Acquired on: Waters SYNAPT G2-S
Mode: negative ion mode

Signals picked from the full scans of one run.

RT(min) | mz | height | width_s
15.76 | 738.428 | 3.3e3 | 15
15.76 | 808.446 | 1.2e3 | 21
15.76 | 772.413 | 1.0e3 | 20
15.76 | 820.442 | 9.3e2 | 29
15.76 | 611.319 | 8.8e2 | 15
15.76 | 834.452 | 6.4e2 | 32
15.76 | 689.393 | 6.2e2 | 12
15.81 | 812.439 | 3.8e3 | 20
15.81 | 750.425 | 3.6e3 | 17
15.81 | 780.423 | 1.7e3 | 20
15.81 | 715.401 | 1.5e3 | 15
15.81 | 880.403 | 1.3e3 | 12
15.81 | 849.410 | 1.0e3 | 38
15.81 | 802.414 | 9.9e2 | 17
15.81 | 152.922 | 8.3e2 | 189
15.81 | 846.447 | 6.5e2 | 29
15.86 | 835.400 | 1.6e3 | 32
15.86 | 863.471 | 7.3e2 | 29
15.86 | 866.465 | 7.2e2 | 20
15.91 | 805.330 | 1.0e4 | 113
15.91 | 752.439 | 5.4e3 | 17
15.91 | 910.476 | 1.9e3 | 11
15.91 | 822.456 | 1.6e3 | 23
15.91 | 742.409 | 1.4e3 | 23
15.91 | 1114.555 | 1.2e3 | 14
15.91 | 864.449 | 1.1e3 | 43
15.91 | 848.462 | 1.0e3 | 26
15.91 | 795.307 | 8.9e2 | 157
15.91 | 892.468 | 7.0e2 | 40
15.91 | 127.988 | 6.3e2 | 370
15.91 | 863.426 | 6.0e2 | 35
15.99 | 729.411 | 1.1e4 | 17
15.99 | 796.451 | 9.9e3 | 14
15.99 | 755.416 | 4.8e3 | 17
15.99 | 786.424 | 1.7e3 | 14
15.99 | 703.404 | 1.6e3 | 17
15.99 | 864.416 | 1.3e3 | 17
15.99 | 826.447 | 1.2e3 | 17
15.99 | 955.309 | 9.7e2 | 136
15.99 | 936.483 | 7.6e2 | 23
15.99 | 863.417 | 6.6e2 | 32
16.04 | 764.436 | 2.1e3 | 14
16.04 | 781.424 | 1.6e3 | 17
16.09 | 924.487 | 1.9e3 | 12
16.09 | 1027.465 | 1.3e3 | 21
16.09 | 878.460 | 6.9e2 | 41
16.09 | 862.472 | 6.1e2 | 21
16.14 | 810.461 | 4.0e3 | 15
16.14 | 766.450 | 3.4e3 | 12
16.14 | 154.917 | 2.3e3 | 215
16.14 | 717.415 | 2.3e3 | 12
16.14 | 204.895 | 1.8e3 | 166
16.14 | 835.312 | 1.3e3 | 133
16.14 | 950.493 | 9.0e2 | 15
16.14 | 800.433 | 8.9e2 | 12
16.14 | 849.464 | 6.8e2 | 20
16.14 | 866.283 | 6.7e2 | 26
16.14 | 1129.496 | 6.5e2 | 18
16.19 | 778.446 | 4.2e3 | 12
16.19 | 743.421 | 3.2e3 | 15
16.19 | 840.458 | 1.2e3 | 12
16.19 | 850.477 | 1.2e3 | 12
16.19 | 894.487 | 9.6e2 | 12
16.19 | 867.428 | 6.0e2 | 32
16.24 | 294.842 | 4.3e3 | 209
16.24 | 939.501 | 1.7e3 | 9
16.24 | 236.821 | 1.5e3 | 212
16.24 | 928.473 | 1.2e3 | 12
16.29 | 1031.453 | 1.8e4 | 12
16.29 | 731.426 | 5.2e3 | 9
16.29 | 1030.444 | 2.4e3 | 9
16.29 | 964.504 | 2.0e3 | 12
16.29 | 309.033 | 1.5e3 | 264
16.29 | 159.918 | 1.2e3 | 254
16.29 | 1034.463 | 1.2e3 | 17
16.29 | 955.484 | 9.1e2 | 9
16.29 | 954.480 | 9.1e2 | 14
16.29 | 921.500 | 8.2e2 | 23
16.34 | 757.431 | 7.0e3 | 14
16.34 | 824.472 | 6.6e3 | 11
16.34 | 780.462 | 5.4e3 | 14
16.34 | 783.439 | 5.2e3 | 14
16.34 | 200.890 | 1.2e3 | 215
16.34 | 908.495 | 9.7e2 | 14
16.34 | 947.500 | 6.7e2 | 32
16.34 | 257.118 | 6.6e2 | 133
16.34 | 918.479 | 6.1e2 | 32
16.34 | 911.472 | 6.1e2 | 23
16.40 | 952.507 | 2.2e3 | 11
16.40 | 792.456 | 1.7e3 | 14
16.40 | 1055.487 | 1.4e3 | 20
16.40 | 942.482 | 1.0e3 | 11
16.40 | 242.855 | 9.8e2 | 250
16.40 | 906.483 | 9.3e2 | 35
16.40 | 295.843 | 8.4e2 | 203
16.40 | 428.995 | 7.2e2 | 154
16.40 | 969.490 | 6.7e2 | 14
16.40 | 229.006 | 6.3e2 | 331
16.47 | 100.896 | 4.3e3 | 350
16.47 | 794.469 | 2.9e3 | 14
16.47 | 745.435 | 1.6e3 | 14
16.47 | 195.953 | 1.4e3 | 261
16.47 | 978.512 | 1.3e3 | 14
16.47 | 934.501 | 1.3e3 | 29
16.47 | 771.439 | 1.0e3 | 17
16.47 | 876.482 | 9.9e2 | 23
16.47 | 544.113 | 6.9e2 | 78
16.47 | 968.487 | 6.4e2 | 20
16.52 | 293.070 | 1.3e4 | 318
16.52 | 309.058 | 4.3e3 | 318
16.52 | 878.345 | 3.5e3 | 107
16.52 | 806.464 | 3.3e3 | 17
16.52 | 922.504 | 2.3e3 | 14
16.52 | 242.087 | 1.9e3 | 289
16.52 | 271.128 | 1.9e3 | 119
16.52 | 878.495 | 1.8e3 | 9
16.52 | 136.974 | 1.6e3 | 294
16.52 | 274.880 | 9.9e2 | 165
16.52 | 831.354 | 8.3e2 | 113
16.52 | 912.475 | 7.0e2 | 29
16.52 | 220.066 | 6.9e2 | 189
16.52 | 315.065 | 6.2e2 | 139
16.57 | 966.516 | 4.0e3 | 12
16.57 | 138.956 | 3.9e3 | 306
16.57 | 948.511 | 2.6e3 | 15
16.57 | 992.521 | 2.5e3 | 12
16.57 | 956.490 | 1.9e3 | 12
16.57 | 920.494 | 1.5e3 | 29
16.57 | 982.497 | 1.5e3 | 12
16.57 | 255.140 | 1.1e3 | 200
16.57 | 710.370 | 9.2e2 | 29
16.57 | 224.917 | 8.6e2 | 343
16.57 | 724.240 | 8.0e2 | 64
16.57 | 340.984 | 7.3e2 | 73
16.57 | 658.159 | 6.7e2 | 116
16.57 | 894.479 | 6.6e2 | 18
16.57 | 950.505 | 6.4e2 | 12
16.57 | 135.921 | 6.4e2 | 151
16.57 | 874.387 | 6.1e2 | 96
16.63 | 759.446 | 3.2e3 | 12
16.63 | 785.451 | 2.7e3 | 12
16.63 | 938.490 | 1.6e3 | 34
16.63 | 833.353 | 9.5e2 | 131
16.63 | 221.002 | 9.2e2 | 314
16.63 | 890.489 | 8.8e2 | 20
16.63 | 277.043 | 8.1e2 | 242
16.63 | 798.451 | 7.4e2 | 12
16.63 | 946.497 | 7.0e2 | 32
16.63 | 333.013 | 6.4e2 | 235
16.68 | 877.343 | 5.6e3 | 104
16.68 | 808.479 | 2.9e3 | 12
16.68 | 936.514 | 2.3e3 | 12
16.68 | 980.524 | 1.6e3 | 15
16.68 | 820.475 | 1.4e3 | 18
16.68 | 281.145 | 1.4e3 | 289
16.68 | 935.504 | 1.0e3 | 18
16.68 | 310.813 | 8.8e2 | 187
16.68 | 970.499 | 7.2e2 | 18
16.68 | 832.356 | 7.2e2 | 156
16.68 | 249.059 | 7.2e2 | 364
16.68 | 269.113 | 7.0e2 | 359
16.68 | 211.020 | 6.7e2 | 187
16.68 | 972.500 | 6.7e2 | 15
16.73 | 115.878 | 5.6e3 | 379
16.73 | 962.521 | 1.8e3 | 26
16.73 | 1006.533 | 1.3e3 | 12
16.73 | 880.345 | 8.4e2 | 104
16.73 | 996.508 | 7.4e2 | 20
16.73 | 233.070 | 6.7e2 | 212
16.78 | 158.917 | 8.6e3 | 257
16.78 | 904.501 | 1.8e3 | 12
16.78 | 988.528 | 6.4e2 | 23
16.78 | 960.510 | 6.3e2 | 17
16.78 | 313.124 | 6.0e2 | 302
16.83 | 919.374 | 4.9e3 | 110
16.83 | 950.523 | 3.7e3 | 14
16.83 | 236.019 | 2.9e3 | 293
16.83 | 723.238 | 2.0e3 | 81
16.83 | 994.535 | 2.0e3 | 14
16.83 | 221.073 | 2.0e3 | 232
16.83 | 949.515 | 1.9e3 | 26
16.83 | 987.429 | 1.7e3 | 148
16.83 | 361.032 | 1.5e3 | 49
16.83 | 822.489 | 1.2e3 | 12
16.83 | 940.494 | 1.1e3 | 17
16.83 | 299.149 | 1.0e3 | 285
16.83 | 930.507 | 9.4e2 | 14
16.83 | 197.891 | 8.8e2 | 87
16.83 | 170.882 | 7.4e2 | 203
16.83 | 395.100 | 6.6e2 | 119
16.83 | 979.318 | 6.6e2 | 116
16.88 | 976.532 | 2.6e3 | 14
16.88 | 1020.542 | 1.2e3 | 14
16.88 | 974.518 | 9.4e2 | 26
16.88 | 1010.517 | 6.9e2 | 23
16.96 | 964.534 | 1.9e3 | 14
16.96 | 944.519 | 8.7e2 | 11
16.96 | 918.512 | 8.0e2 | 26
16.96 | 1008.542 | 7.4e2 | 32
16.96 | 954.508 | 6.1e2 | 35
17.01 | 990.544 | 1.4e3 | 14
17.01 | 1034.554 | 6.5e2 | 21
17.06 | 932.523 | 2.4e3 | 12
17.06 | 958.528 | 9.8e2 | 12
17.11 | 934.536 | 2.4e3 | 9
17.11 | 978.546 | 2.0e3 | 12
17.11 | 1004.553 | 1.4e3 | 15
17.11 | 1022.554 | 1.2e3 | 20
17.11 | 1048.564 | 9.0e2 | 9
17.11 | 250.869 | 6.8e2 | 209
17.11 | 968.517 | 6.5e2 | 21
17.16 | 873.385 | 8.1e2 | 96
17.21 | 946.532 | 1.4e3 | 21
17.21 | 992.556 | 1.3e3 | 12
17.21 | 948.545 | 1.2e3 | 18
17.21 | 972.537 | 6.8e2 | 15
17.26 | 1019.568 | 9.6e2 | 9
17.26 | 1018.568 | 9.3e2 | 17
17.26 | 922.375 | 7.8e2 | 93
17.31 | 960.545 | 2.5e3 | 14
17.31 | 986.550 | 6.5e2 | 14
17.36 | 962.557 | 2.3e3 | 20
17.36 | 1006.567 | 1.9e3 | 14
17.36 | 1032.574 | 9.4e2 | 29
17.36 | 1102.583 | 9.2e2 | 20
17.36 | 1076.580 | 7.9e2 | 14
17.44 | 974.555 | 1.4e3 | 14
17.49 | 1020.579 | 8.5e2 | 20
17.49 | 1018.561 | 7.8e2 | 35
17.49 | 1046.586 | 6.1e2 | 46
17.54 | 988.565 | 1.7e3 | 12
17.59 | 990.576 | 1.5e3 | 12
17.59 | 1034.588 | 1.3e3 | 12
17.59 | 1140.629 | 1.0e3 | 12
17.64 | 1060.596 | 9.1e2 | 37
17.64 | 307.044 | 7.6e2 | 367
17.64 | 1002.576 | 7.5e2 | 18
17.64 | 281.073 | 7.1e2 | 273
17.69 | 1048.599 | 1.0e3 | 12
17.79 | 1062.608 | 1.3e3 | 14
17.79 | 1016.588 | 9.2e2 | 18
17.84 | 1103.476 | 1.1e3 | 107
17.84 | 311.070 | 6.0e2 | 29
17.92 | 1059.442 | 1.1e3 | 116
17.92 | 1076.620 | 9.7e2 | 29
17.92 | 283.087 | 6.3e2 | 341
18.02 | 381.033 | 9.2e2 | 130
18.02 | 1090.629 | 8.3e2 | 29
18.02 | 1088.615 | 6.7e2 | 32
18.02 | 1044.607 | 6.6e2 | 17
18.07 | 207.063 | 7.5e2 | 324
18.12 | 166.037 | 7.8e2 | 379
18.17 | 1101.473 | 2.1e3 | 116
18.45 | 379.129 | 1.2e3 | 265
18.45 | 194.995 | 6.8e2 | 271
18.50 | 297.044 | 1.3e3 | 324
18.66 | 265.051 | 7.4e3 | 321
18.71 | 134.845 | 1.4e3 | 315
18.76 | 337.081 | 7.9e2 | 318
18.76 | 414.917 | 6.0e2 | 90
18.94 | 949.322 | 8.7e2 | 171
18.94 | 508.960 | 6.8e2 | 216
18.99 | 465.134 | 1.6e3 | 121
18.99 | 307.082 | 6.6e2 | 324
19.04 | 379.019 | 6.6e2 | 84
19.19 | 164.834 | 9.4e2 | 124
19.19 | 353.071 | 9.0e2 | 384
19.19 | 950.328 | 6.7e2 | 44
19.24 | 204.865 | 2.0e3 | 84
19.24 | 160.833 | 1.5e3 | 101
19.24 | 203.866 | 9.4e2 | 69
19.24 | 161.834 | 8.9e2 | 84
19.24 | 206.866 | 8.3e2 | 81
19.24 | 231.846 | 7.9e2 | 289
19.29 | 201.866 | 1.6e3 | 52
19.29 | 202.865 | 1.6e3 | 87
19.29 | 156.837 | 1.6e3 | 119
19.29 | 159.835 | 1.4e3 | 119
19.29 | 102.919 | 1.4e3 | 213
19.29 | 198.869 | 1.4e3 | 84
19.29 | 306.806 | 1.2e3 | 222
19.29 | 200.866 | 9.0e2 | 61
19.37 | 248.868 | 1.0e4 | 23
19.37 | 316.832 | 5.8e3 | 17
19.37 | 384.794 | 3.1e3 | 20
19.37 | 452.756 | 1.8e3 | 20
19.37 | 238.843 | 1.8e3 | 197
19.37 | 520.718 | 1.5e3 | 23
19.37 | 588.681 | 9.2e2 | 17
19.37 | 442.731 | 8.6e2 | 93
19.37 | 374.769 | 7.7e2 | 67
19.42 | 112.944 | 7.5e3 | 367
19.42 | 180.907 | 3.5e3 | 20
19.42 | 310.816 | 1.0e3 | 20
19.42 | 468.724 | 7.4e2 | 17
19.42 | 156.954 | 7.3e2 | 29
19.47 | 242.854 | 1.6e3 | 23
19.47 | 378.779 | 9.4e2 | 20
19.47 | 226.882 | 9.3e2 | 17
19.47 | 172.967 | 6.1e2 | 18
